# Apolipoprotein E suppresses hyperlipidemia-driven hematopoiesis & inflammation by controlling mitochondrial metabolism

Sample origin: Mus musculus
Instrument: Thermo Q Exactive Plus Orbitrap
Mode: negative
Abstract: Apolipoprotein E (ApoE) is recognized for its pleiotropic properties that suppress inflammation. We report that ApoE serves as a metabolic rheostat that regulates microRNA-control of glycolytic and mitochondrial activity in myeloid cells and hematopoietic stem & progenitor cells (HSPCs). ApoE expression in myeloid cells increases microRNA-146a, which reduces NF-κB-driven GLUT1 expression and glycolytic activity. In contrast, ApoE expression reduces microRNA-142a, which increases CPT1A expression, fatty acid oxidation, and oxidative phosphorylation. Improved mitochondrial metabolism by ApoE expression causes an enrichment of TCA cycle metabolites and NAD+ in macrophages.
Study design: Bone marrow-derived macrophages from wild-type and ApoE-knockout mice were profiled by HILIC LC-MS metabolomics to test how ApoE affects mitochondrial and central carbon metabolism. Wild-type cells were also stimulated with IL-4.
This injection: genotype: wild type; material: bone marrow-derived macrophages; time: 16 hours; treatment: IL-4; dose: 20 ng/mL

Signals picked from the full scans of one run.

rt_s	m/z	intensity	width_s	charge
676	645.0189	2.8e5	21	-
676	785.5239	2.8e5	18	-
676	527.9918	2.4e5	16	-
676	821.0079	2.1e5	20	-
676	809.0277	2.1e5	13	-
676	692.9963	2.0e5	11	-
676	469.3037	1.7e5	11	-
676	70.4514	1.3e5	13	-
677	141.0349	1.1e6	11	3
677	236.9995	9.3e5	13	-
677	319.0029	5.2e5	13	-
677	401.0064	4.0e5	16	-
677	386.9403	1.9e5	15	-
677	305.0853	1.9e5	20	-
677	826.5245	1.7e5	15	-
677	881.0588	1.6e5	8	-
677	62.1870	9.5e4	11	-
679	263.0129	4.5e5	59	-
679	142.1965	2.2e5	11	-
679	401.1308	1.8e5	26	-
679	140.6110	1.7e5	34	-
681	803.5455	8.0e5	11	-
681	304.8184	4.0e5	11	-
681	804.0448	3.2e5	10	-
681	483.0094	3.2e5	11	-
681	386.7342	2.8e5	11	-
681	304.4738	2.2e5	18	-
681	97.0266	1.6e5	34	-
682	721.5405	9.3e5	10	2
682	321.0809	9.0e5	13	-
682	680.5400	8.6e5	8	2
682	810.0430	8.3e5	13	-
682	141.0298	8.0e5	73	3
682	223.1476	5.4e5	23	-
682	844.5487	5.1e5	8	-
682	79.4522	4.8e5	20	-
682	222.9289	3.7e5	29	-
682	427.0194	3.0e5	54	-
682	302.5715	2.7e5	10	-
682	221.4862	2.6e5	13	-
682	598.5318	2.5e5	8	-
682	386.8184	2.5e5	26	-
682	403.0843	2.5e5	13	-
682	390.5767	2.4e5	11	-
682	892.0486	2.3e5	6	-
682	181.0096	2.1e5	30	-
682	470.0896	1.9e5	11	-
682	650.0163	1.8e5	20	-
682	845.0477	1.5e5	11	-
684	141.7959	1.2e6	8	-
684	140.9994	1.1e6	36	-
684	762.5444	9.6e5	13	2
684	785.0220	5.7e5	18	-
684	82.0034	5.2e5	10	-
684	140.9950	5.0e5	24	-
684	639.5360	4.1e5	10	-
684	141.0533	3.5e5	8	-
684	509.0223	3.0e5	42	-
684	492.9914	2.4e5	37	-
684	486.0072	2.1e5	23	-
684	226.0282	1.8e5	10	-
684	223.1133	1.6e5	10	-
684	133.0277	1.4e5	10	-
685	140.2446	1.1e6	15	-
685	141.0424	3.5e5	20	-
685	215.0328	3.4e5	21	-
687	154.0121	6.2e5	15	-
687	115.0038	2.3e5	16	-
687	125.0435	1.9e5	10	-
687	404.9996	1.8e5	15	-
687	209.9997	1.1e5	7	-
689	91.0304	3.2e5	18	-
689	322.0008	2.6e5	11	-
689	251.9895	2.2e5	11	-
689	135.0202	1.9e5	38	-
689	309.0319	1.8e5	5	-
689	494.0874	1.7e5	11	-
689	189.9890	1.6e5	11	-
689	227.0654	1.5e5	18	-
689	211.9709	1.5e5	10	-
689	264.0467	1.4e5	8	-
690	376.1023	3.9e5	11	-
690	412.0847	3.5e5	10	-
690	332.0969	2.7e5	10	-
690	182.0437	2.5e5	8	-
690	330.0812	2.2e5	8	-
690	60.0188	1.8e5	8	-
690	264.1091	1.0e5	12	-
692	160.0615	4.9e5	10	-
692	250.0937	2.9e5	13	-
692	201.0204	1.3e5	20	-
692	248.0334	1.0e5	10	-
692	296.0870	7.6e4	8	-
692	317.0738	7.4e4	23	-
692	244.0649	5.5e4	17	-
694	267.0907	6.0e5	21	-
694	243.0277	3.1e5	60	-
694	180.0380	2.9e5	30	-
694	295.0859	2.2e5	20	-
694	303.0348	2.0e5	13	-
